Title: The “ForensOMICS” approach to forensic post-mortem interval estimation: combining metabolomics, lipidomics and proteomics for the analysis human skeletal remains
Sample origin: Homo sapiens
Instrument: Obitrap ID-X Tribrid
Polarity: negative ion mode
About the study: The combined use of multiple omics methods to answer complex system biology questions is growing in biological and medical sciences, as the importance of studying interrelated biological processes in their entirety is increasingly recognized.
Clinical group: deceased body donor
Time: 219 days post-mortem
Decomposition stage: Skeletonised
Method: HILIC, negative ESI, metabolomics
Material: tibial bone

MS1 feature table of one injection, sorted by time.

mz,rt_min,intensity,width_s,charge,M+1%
563.522,4.63,2.8e4,9,-,-
469.378,4.64,1.1e5,6,1,33
1039.620,4.64,9.8e4,9,1,66
619.307,4.65,1.5e5,6,1,55
573.317,4.65,4.2e4,5,1,39
495.301,4.65,4.2e4,5,1,48
607.326,4.65,3.9e4,8,-,-
522.320,4.66,9.9e4,6,1,45
562.518,4.66,7.8e4,6,-,-
1035.703,4.67,9.0e4,7,1,80
1025.674,4.67,6.9e4,7,1,74
559.518,4.68,1.2e5,7,1,41
587.433,4.69,4.6e4,6,1,45
807.501,4.70,3.5e4,6,1,66
537.898,4.70,3.3e4,5,-,-
382.310,4.71,1.4e5,6,1,36
705.516,4.71,7.1e4,6,1,54
477.429,4.71,3.6e4,9,-,-
516.836,4.72,3.8e4,5,-,-
392.278,4.73,3.2e4,5,-,-
589.447,4.73,3.2e4,10,-,-
1177.642,4.74,1.5e5,6,1,61
1089.681,4.74,1.5e5,8,1,68
642.475,4.74,8.9e4,7,1,36
1106.671,4.74,7.6e4,7,1,64
1017.661,4.74,2.8e4,9,1,80
1157.671,4.74,2.7e4,8,-,-
461.304,4.75,3.2e4,5,1,41
644.490,4.77,6.8e4,8,1,66
448.848,4.77,3.8e4,9,-,-
803.554,4.80,1.3e5,6,1,42
730.510,4.80,4.7e4,12,1,42
512.876,4.80,3.1e4,18,-,-
411.268,4.80,3.0e4,50,-,-
606.414,4.80,2.7e4,9,-,-
751.556,4.81,1.3e5,7,1,57
741.527,4.81,9.2e4,6,1,52
865.532,4.81,5.6e4,6,1,70
795.499,4.81,3.1e4,8,-,-
1082.744,4.82,1.2e5,6,1,73
552.461,4.82,7.1e4,5,1,30
819.543,4.82,3.6e4,7,1,63
1128.749,4.83,1.1e5,6,1,59
891.549,4.83,8.6e4,8,-,-
794.562,4.83,6.9e4,8,-,-
625.513,4.83,5.5e4,5,1,40
1167.761,4.83,3.2e4,8,1,57
767.542,4.84,1.2e5,9,1,75
1145.739,4.84,1.0e5,7,1,74
1196.736,4.84,6.0e4,7,1,56
1144.735,4.84,4.2e4,8,-,-
845.558,4.85,6.2e4,8,1,37
646.506,4.85,6.1e4,6,1,46
844.667,4.85,5.9e4,7,1,57
1108.759,4.85,3.3e4,7,1,70
658.506,4.86,1.1e5,6,1,45
476.385,4.87,3.6e4,5,-,-
497.338,4.88,9.6e4,6,1,43
575.354,4.88,2.9e4,7,-,-
770.545,4.88,2.7e4,7,-,-
524.357,4.89,1.1e5,6,1,34
625.430,4.90,1.1e5,47,1,45
735.526,4.90,9.6e4,6,1,32
621.343,4.90,5.8e4,7,1,47
610.502,4.90,3.1e4,9,-,-
776.550,4.90,2.7e4,6,-,-
831.543,4.91,1.5e5,7,1,52
780.545,4.91,1.5e5,9,1,69
1111.665,4.91,1.3e5,6,1,66
1127.652,4.91,1.2e5,7,1,106
851.518,4.91,9.5e4,6,1,68
1137.680,4.91,8.8e4,7,1,65
802.567,4.91,7.0e4,6,1,40
805.526,4.91,6.6e4,5,1,53
453.429,4.91,3.8e4,5,-,-
1154.671,4.91,3.2e4,5,1,66
1066.652,4.91,2.8e4,6,-,-
663.566,4.92,6.2e4,7,1,56
767.504,4.92,2.7e4,7,1,51
396.289,4.93,8.5e4,5,1,28
505.330,4.93,6.0e4,6,1,44
631.387,4.93,3.3e4,49,-,-
525.450,4.94,1.0e5,6,-,-
627.401,4.94,4.5e4,8,1,65
654.419,4.94,3.7e4,7,1,47
474.339,4.94,3.4e4,5,-,-
411.382,4.95,9.6e4,27,1,33
595.419,4.96,9.6e4,8,1,39
1063.645,4.97,1.4e5,7,1,81
526.454,4.97,3.4e4,7,-,-
1171.685,4.97,2.9e4,10,-,-
1090.665,4.98,1.5e5,7,1,48
1120.688,4.98,6.2e4,8,1,82
1035.702,4.98,4.5e4,9,-,-
588.835,4.98,4.5e4,19,-,-
833.514,4.98,2.9e4,9,-,-
1103.696,4.99,1.5e5,7,1,83
721.495,4.99,9.6e4,8,1,34
1031.675,4.99,3.8e4,9,1,83
656.490,4.99,3.7e4,6,1,59
649.490,5.01,4.3e4,7,1,53
789.480,5.01,4.0e4,8,-,-
826.569,5.01,3.9e4,6,-,-
619.419,5.01,3.3e4,7,1,42
472.238,5.01,2.9e4,35,-,-
1026.677,5.01,2.8e4,6,-,-
1191.657,5.02,1.4e5,9,1,94
810.547,5.03,2.8e4,5,-,-
682.535,5.04,5.5e4,8,1,45
652.810,5.05,3.4e4,2,-,-
441.279,5.05,2.7e4,18,-,-
745.500,5.06,1.1e5,8,1,44
789.572,5.06,8.4e4,8,-,-
602.480,5.07,7.0e4,7,1,43
779.542,5.07,3.8e4,9,-,-
821.515,5.09,6.3e4,8,1,45
644.491,5.09,5.9e4,6,1,54
547.438,5.09,4.6e4,5,-,-
880.588,5.09,3.9e4,8,-,-
775.472,5.09,3.6e4,5,-,-
943.572,5.09,2.8e4,9,-,-
806.557,5.10,3.3e4,6,-,-
655.422,5.11,2.8e4,5,-,-
1014.671,5.11,2.7e4,5,-,-
614.479,5.12,1.5e5,7,1,43
474.357,5.13,4.3e4,5,-,-
656.822,5.13,3.1e4,13,-,-
1151.696,5.14,1.0e5,6,1,64
790.568,5.14,9.2e4,9,1,60
589.448,5.14,8.8e4,7,1,43
705.549,5.14,5.9e4,5,1,48
1096.758,5.14,4.8e4,5,-,-
822.602,5.14,4.5e4,9,-,-
628.495,5.15,1.5e5,5,1,40
625.514,5.15,6.4e4,6,1,42
1141.667,5.16,1.2e5,7,1,102
734.496,5.16,3.3e4,8,1,56
731.564,5.17,1.2e5,10,1,49
818.589,5.17,4.3e4,10,-,-
573.453,5.17,4.3e4,7,1,50
811.492,5.17,3.5e4,8,-,-
1153.702,5.17,3.1e4,14,-,-
1199.005,5.17,3.1e4,9,-,-
991.188,5.17,6.9e4,5,1,90
946.199,5.17,4.6e4,6,1,92
813.491,5.17,3.7e4,9,-,-
889.554,5.18,5.1e4,9,1,57
513.396,5.18,2.8e4,6,-,-
817.585,5.19,1.4e5,9,-,-
895.557,5.19,6.5e4,12,1,52
943.637,5.19,2.7e4,9,-,-
870.181,5.20,1.4e5,6,1,71
1117.653,5.20,1.2e5,9,1,53
796.568,5.20,7.6e4,10,-,-
821.597,5.20,7.5e4,8,-,-
945.198,5.20,5.5e4,5,-,-
1198.003,5.20,5.3e4,8,-,-
894.555,5.20,5.1e4,11,-,-
743.616,5.20,3.6e4,13,-,-
1164.698,5.21,2.8e4,9,-,-
361.124,5.22,4.9e4,75,-,-
634.464,5.22,2.9e4,6,-,-
1064.730,5.22,2.9e4,6,-,-
1066.710,5.23,5.8e4,7,1,75
639.529,5.24,1.3e5,7,1,47
563.502,5.24,4.1e4,35,-,-
1003.713,5.24,3.6e4,9,1,90
1163.696,5.25,3.7e4,7,-,-
712.545,5.25,3.1e4,7,-,-
679.489,5.26,6.0e4,6,-,-
559.432,5.27,4.1e4,7,1,44
672.522,5.27,6.2e4,7,1,57
823.718,5.27,5.3e4,6,1,58
495.301,5.27,5.3e4,7,1,49
937.804,5.27,3.8e4,5,-,-
459.325,5.28,1.5e5,7,1,38
589.448,5.28,7.1e4,6,1,34
1117.710,5.28,6.5e4,10,1,70
1142.765,5.28,6.2e4,5,1,72
1159.755,5.28,5.6e4,14,1,74
595.376,5.28,5.3e4,5,1,34
676.495,5.28,4.2e4,4,1,54
532.377,5.28,3.8e4,4,-,-
1035.703,5.28,3.1e4,8,1,57
1132.736,5.29,1.4e5,7,1,61
1108.686,5.29,1.2e5,7,1,71
505.330,5.29,9.9e4,6,1,48
1107.683,5.29,9.4e4,5,-,-
1096.759,5.29,6.7e4,5,1,78
470.960,5.29,4.3e4,5,-,-
787.519,5.30,5.1e4,6,1,33
1159.680,5.30,3.2e4,6,-,-
793.558,5.31,1.6e5,7,-,-
917.564,5.31,1.1e5,8,1,54
546.487,5.31,1.0e5,8,1,36
1089.661,5.31,9.6e4,7,1,88
1063.645,5.31,7.6e4,7,1,88
1067.640,5.31,7.3e4,6,1,57
871.575,5.31,7.1e4,8,1,62
1141.668,5.31,6.9e4,7,-,-
